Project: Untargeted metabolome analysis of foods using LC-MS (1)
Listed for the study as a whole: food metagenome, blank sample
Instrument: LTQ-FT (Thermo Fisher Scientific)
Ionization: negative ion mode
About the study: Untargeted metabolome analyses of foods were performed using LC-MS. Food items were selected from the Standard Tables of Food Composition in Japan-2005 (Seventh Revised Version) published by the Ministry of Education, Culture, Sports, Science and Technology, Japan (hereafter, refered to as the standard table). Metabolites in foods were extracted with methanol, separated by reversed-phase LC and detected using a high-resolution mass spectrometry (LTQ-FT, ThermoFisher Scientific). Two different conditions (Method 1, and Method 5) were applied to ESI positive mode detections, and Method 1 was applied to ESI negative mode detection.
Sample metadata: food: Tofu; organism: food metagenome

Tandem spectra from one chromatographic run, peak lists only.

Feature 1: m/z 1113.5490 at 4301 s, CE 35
625.887=33%
793.565=19%
881.877=9%
929.734=14%
1053.630=100%
1056.332=11%
1070.600=11%
1094.110=11%

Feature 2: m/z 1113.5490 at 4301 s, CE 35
746.991=64%
971.779=60%
1014.349=100%
1053.385=81%
1054.636=99%

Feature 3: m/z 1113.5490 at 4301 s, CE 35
1041.657=52%
1054.829=84%
1055.855=100%
1063.805=25%
1083.283=20%

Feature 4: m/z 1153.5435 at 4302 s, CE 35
701.155=13%
920.457=40%
944.779=12%
984.231=9%
1006.457=16%
1049.559=9%
1067.518=58%
1068.527=60%
1085.801=6%
1109.005=100%
1109.829=39%
1117.174=17%

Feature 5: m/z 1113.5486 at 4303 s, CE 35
635.466=58%
791.309=100%
828.789=39%
961.616=56%
1016.334=43%
1055.686=40%

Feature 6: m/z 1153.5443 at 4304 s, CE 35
624.397=5%
652.638=16%
728.471=18%
944.467=4%
1036.716=4%
1049.512=19%
1067.583=64%
1068.353=100%
1108.963=55%
1109.778=30%
1117.532=4%
1134.520=9%

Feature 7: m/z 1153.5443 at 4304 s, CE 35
633.550=5%
894.812=4%
1050.810=6%
1067.586=4%
1068.567=26%
1069.773=24%
1070.896=5%
1109.517=100%

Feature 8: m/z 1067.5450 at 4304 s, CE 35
583.357=29%
584.493=14%
651.550=57%
652.534=33%
723.314=20%
733.531=15%
741.494=52%
742.562=24%
859.407=34%
860.486=20%
877.562=14%
879.511=41%
880.618=28%
921.437=22%
922.579=15%
967.611=99%
968.682=96%
1005.483=45%
1006.608=47%
1026.630=17%
1049.501=93%
1050.452=100%

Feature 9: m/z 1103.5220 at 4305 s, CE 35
685.272=21%
782.272=24%
815.538=13%
833.548=21%
1035.471=9%
1036.466=9%
1057.844=9%
1058.666=100%
1062.315=24%
1067.822=70%
1068.601=67%

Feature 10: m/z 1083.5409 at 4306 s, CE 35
353.822=31%
651.729=14%
723.217=38%
741.758=64%
759.523=54%
861.515=25%
911.291=13%
925.775=36%
941.397=44%
969.425=17%
983.612=50%
1021.417=42%
1023.685=100%
1030.585=20%
1038.702=22%
1045.791=100%
1065.849=90%

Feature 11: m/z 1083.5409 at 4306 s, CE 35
584.462=21%
723.637=90%
752.359=15%
769.305=52%
860.490=19%
878.709=15%
921.521=23%
969.519=18%
970.591=100%
983.367=43%
984.830=100%
1025.563=19%

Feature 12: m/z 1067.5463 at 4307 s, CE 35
465.286=6%
563.549=6%
581.412=7%
583.555=20%
651.566=40%
723.467=12%
733.405=17%
741.453=33%
759.532=9%
859.370=25%
877.566=4%
879.596=20%
921.578=23%
941.427=6%
967.651=100%
1004.964=13%
1005.615=34%
1025.545=10%
1049.458=96%

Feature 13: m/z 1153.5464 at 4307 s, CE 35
436.137=7%
651.635=13%
814.640=6%
946.502=6%
1055.324=5%
1067.511=28%
1068.627=100%
1069.432=5%
1089.476=8%
1090.794=5%
1108.500=36%
1134.603=10%
1135.748=7%

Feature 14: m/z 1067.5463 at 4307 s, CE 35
563.487=8%
583.407=25%
584.378=7%
651.506=49%
652.556=19%
723.382=29%
733.430=13%
741.476=46%
742.418=18%
859.491=24%
860.559=8%
879.470=19%
880.458=28%
921.575=17%
922.627=8%
941.555=14%
967.591=77%
968.612=54%
1005.366=32%
1006.503=22%
1049.423=100%
1050.424=54%

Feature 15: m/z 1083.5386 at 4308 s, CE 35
583.660=33%
609.572=25%
895.102=21%
913.424=66%
921.521=86%
941.883=8%
957.654=25%
969.764=41%
983.521=100%
984.598=16%
1011.314=20%
1039.344=25%
1065.745=39%

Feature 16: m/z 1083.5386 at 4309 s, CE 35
457.754=20%
564.134=28%
651.560=17%
723.782=15%
733.343=13%
826.530=7%
841.983=19%
970.648=48%
984.609=100%
1011.846=15%
1024.592=26%
1025.304=10%
1042.532=26%
1044.682=24%
1065.562=10%

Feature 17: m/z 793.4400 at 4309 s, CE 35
407.348=23%
435.490=20%
455.419=28%
477.442=5%
523.411=15%
551.403=4%
613.526=100%
631.467=10%

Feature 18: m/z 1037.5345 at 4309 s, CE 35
437.388=4%
457.420=13%
563.453=5%
583.408=17%
605.691=5%
615.461=5%
651.526=21%
679.486=6%
697.594=6%
703.406=35%
741.519=70%
847.234=5%
849.560=35%
891.551=10%
911.478=19%
937.632=100%
995.649=7%
1019.462=83%

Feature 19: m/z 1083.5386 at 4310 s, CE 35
984.663=5%
986.401=4%
995.525=100%
1002.425=4%
1025.503=5%
1067.657=5%

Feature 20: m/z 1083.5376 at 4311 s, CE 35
759.877=26%
789.412=100%
921.366=19%
969.494=54%
983.826=27%
984.503=41%
985.261=11%
1047.695=48%

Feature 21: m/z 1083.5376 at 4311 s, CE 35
584.326=10%
723.422=38%
896.744=21%
926.268=36%
970.642=32%
986.784=45%
1024.454=100%

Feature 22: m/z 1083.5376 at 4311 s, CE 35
699.385=11%
742.759=8%
761.613=5%
928.833=7%
977.330=5%
985.365=5%
986.517=8%
995.493=100%

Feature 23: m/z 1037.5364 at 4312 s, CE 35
457.529=9%
563.576=5%
571.564=6%
583.366=10%
651.549=14%
697.620=4%
703.443=26%
741.527=38%
849.579=29%
891.548=8%
911.429=9%
937.534=100%
995.607=5%
1019.501=44%

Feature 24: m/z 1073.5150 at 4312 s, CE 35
927.586=100%

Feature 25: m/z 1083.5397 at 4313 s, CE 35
874.245=5%
986.644=10%
995.589=100%

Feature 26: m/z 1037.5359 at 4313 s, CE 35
457.444=6%
563.380=5%
583.498=21%
651.407=14%
653.570=7%
697.539=6%
703.604=31%
721.664=8%
723.334=6%
741.557=65%
759.374=7%
849.602=54%
867.468=5%
873.675=7%
891.554=11%
911.526=13%
919.701=4%
937.654=100%
995.623=11%
1018.895=6%
1019.638=64%

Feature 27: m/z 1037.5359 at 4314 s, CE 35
437.519=8%
457.484=26%
583.329=11%
584.456=7%
651.578=15%
652.516=10%
697.483=7%
703.460=25%
704.553=10%
723.057=7%
741.464=73%
742.406=26%
849.396=65%
850.537=20%
891.559=16%
892.594=15%
911.527=17%
937.488=100%
938.612=76%
995.452=7%
1019.472=98%
1020.442=68%

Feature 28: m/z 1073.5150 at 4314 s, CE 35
1037.673=88%
1039.710=100%

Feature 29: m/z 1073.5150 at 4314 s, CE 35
881.988=100%
885.618=69%

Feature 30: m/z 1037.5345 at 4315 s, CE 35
457.463=17%
458.562=6%
563.526=7%
583.563=16%
651.498=14%
652.527=17%
703.488=17%
704.495=11%
723.644=19%
741.494=78%
742.557=44%
849.516=43%
850.505=31%
891.562=9%
892.522=12%
911.580=11%
912.639=9%
937.543=97%
938.644=91%
995.530=6%
1019.458=100%
1020.594=68%

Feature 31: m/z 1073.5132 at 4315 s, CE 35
314.812=100%
1054.131=39%

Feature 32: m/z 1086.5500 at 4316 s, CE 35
413.966=6%
652.001=10%
740.458=26%
960.502=15%
972.130=7%
985.634=8%
986.580=100%
987.479=9%
995.269=23%
1024.533=10%
1044.087=5%
1051.769=13%

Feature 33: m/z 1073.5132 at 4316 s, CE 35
974.530=100%
1015.606=92%

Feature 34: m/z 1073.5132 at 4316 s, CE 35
895.553=76%
929.472=100%
1015.490=33%

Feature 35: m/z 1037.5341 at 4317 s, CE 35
457.433=21%
458.557=7%
583.516=28%
584.565=17%
651.555=23%
652.436=9%
703.490=43%
704.515=21%
721.593=9%
741.488=85%
742.520=37%
849.520=37%
850.431=17%
891.541=17%
911.534=23%
912.609=9%
937.523=100%
938.625=75%
995.522=15%
996.442=9%
1019.496=96%
1020.562=70%

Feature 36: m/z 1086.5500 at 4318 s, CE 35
692.492=7%
720.484=12%
739.434=8%
789.603=9%
881.471=10%
960.658=6%
975.742=9%
986.564=100%
987.516=53%
995.838=47%
1024.771=11%

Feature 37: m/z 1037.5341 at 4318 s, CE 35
457.514=8%
458.463=11%
584.542=15%
651.655=8%
652.568=20%
703.491=9%
704.451=17%
741.682=28%
742.510=48%
743.540=9%
850.467=32%
851.484=14%
892.530=16%
912.595=17%
913.683=7%
937.581=10%
938.540=100%
939.672=33%
996.627=11%
1019.828=8%
1020.512=83%
1021.491=37%

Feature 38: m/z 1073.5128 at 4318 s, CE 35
1021.264=100%

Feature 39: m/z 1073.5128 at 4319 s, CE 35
779.610=100%

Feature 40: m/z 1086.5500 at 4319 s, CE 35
356.213=8%
693.324=19%
746.505=8%
754.408=12%
814.427=11%
850.469=8%
928.862=10%
938.600=7%
960.916=16%
985.886=39%
986.567=100%
1010.711=23%
1044.384=28%

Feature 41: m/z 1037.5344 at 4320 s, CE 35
438.379=6%
583.669=6%
584.521=11%
652.521=15%
680.448=6%
703.390=6%
704.458=17%
741.515=13%
742.416=47%
743.525=16%
849.607=9%
850.570=37%
851.550=7%
874.595=7%
892.726=10%
912.412=13%
913.629=6%
938.500=100%
939.541=35%
996.637=7%
1020.429=73%
1021.514=30%

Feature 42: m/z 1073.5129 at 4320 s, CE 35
865.614=17%
923.631=21%
928.574=18%
949.748=100%

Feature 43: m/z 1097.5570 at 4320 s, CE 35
800.610=18%
801.830=13%
912.058=26%
913.608=27%
1037.538=100%
1038.504=30%
1039.567=65%
1060.145=10%
1060.814=41%

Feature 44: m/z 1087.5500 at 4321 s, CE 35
469.325=50%
666.784=11%
791.514=33%
960.582=29%
961.302=13%
987.614=100%
988.838=30%
996.554=11%

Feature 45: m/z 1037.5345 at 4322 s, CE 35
457.432=7%
458.424=14%
563.426=5%
584.489=9%
651.504=6%
652.514=20%
703.402=5%
704.486=19%
724.298=8%
741.493=14%
742.544=51%
743.587=19%
849.849=7%
850.513=31%
851.522=8%
892.435=12%
912.577=10%
938.453=100%
939.600=27%
996.482=7%
1020.480=88%
1021.507=28%

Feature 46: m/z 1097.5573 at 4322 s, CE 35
511.073=60%
913.886=24%
919.734=26%
1037.405=100%

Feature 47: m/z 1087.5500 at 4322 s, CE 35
693.491=12%
827.585=9%
839.473=6%
879.501=24%
882.873=27%
961.411=67%
986.904=27%
987.627=100%
996.434=7%
1027.310=54%
1069.609=37%

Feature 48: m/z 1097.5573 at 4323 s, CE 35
915.543=61%
1035.536=21%
1037.379=70%
1038.211=100%
1039.453=23%
1040.444=16%

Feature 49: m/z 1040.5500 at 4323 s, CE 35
457.365=8%
583.773=9%
584.695=14%
652.683=14%
653.482=12%
704.534=16%
705.589=20%
741.392=10%
742.490=22%
743.451=46%
744.582=18%
850.352=12%
851.478=38%
852.594=19%
893.490=12%
913.557=10%
914.510=11%
938.671=17%
939.565=100%
940.535=65%
1021.493=90%
1022.444=52%

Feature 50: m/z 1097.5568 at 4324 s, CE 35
1037.761=100%
1061.572=35%

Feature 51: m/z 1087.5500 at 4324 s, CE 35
666.382=5%
924.179=8%
941.771=5%
958.120=7%
960.429=15%
961.479=16%
962.583=4%
975.552=15%
986.479=80%
987.361=100%
996.790=6%
1044.179=15%

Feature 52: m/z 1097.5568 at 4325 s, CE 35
1079.497=100%

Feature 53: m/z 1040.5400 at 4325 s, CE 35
585.559=8%
653.516=7%
705.495=10%
724.377=5%
741.540=8%
742.457=21%
743.443=48%
744.497=14%
849.490=5%
850.398=12%
851.546=28%
852.531=10%
893.652=8%
894.680=7%
913.502=16%
914.548=7%
938.734=33%
939.633=100%
940.643=71%
997.626=6%
1021.438=55%
1022.448=59%

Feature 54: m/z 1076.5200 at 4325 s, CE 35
780.352=24%
930.388=100%

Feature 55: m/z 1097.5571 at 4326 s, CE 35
746.127=24%
762.765=24%
845.408=52%
897.914=28%
914.606=24%
915.270=37%
1037.947=13%
1039.728=100%
1040.610=41%

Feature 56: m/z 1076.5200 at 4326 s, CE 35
779.586=100%
780.350=100%
867.285=53%

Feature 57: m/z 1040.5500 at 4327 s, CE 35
457.412=12%
458.519=12%
584.490=11%
652.958=13%
653.621=12%
705.385=17%
741.447=11%
742.593=41%
743.492=57%
744.525=18%
850.572=14%
851.522=46%
852.490=13%
893.679=10%
912.920=9%
913.634=15%
938.699=26%
939.594=100%
940.592=56%
997.590=8%
1021.424=100%
1022.561=53%

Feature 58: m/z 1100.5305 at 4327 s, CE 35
804.306=78%
952.384=26%
1000.514=100%
1037.563=59%
1079.620=59%

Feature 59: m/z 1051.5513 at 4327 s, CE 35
537.530=5%
565.544=7%
635.468=57%
663.558=9%
681.510=5%
707.415=26%
717.551=23%
725.507=17%
743.538=4%
863.465=37%
905.539=9%
925.447=7%
951.541=41%
1033.542=100%

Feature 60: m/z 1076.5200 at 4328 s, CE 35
449.347=58%
911.608=29%
930.439=100%
975.515=31%
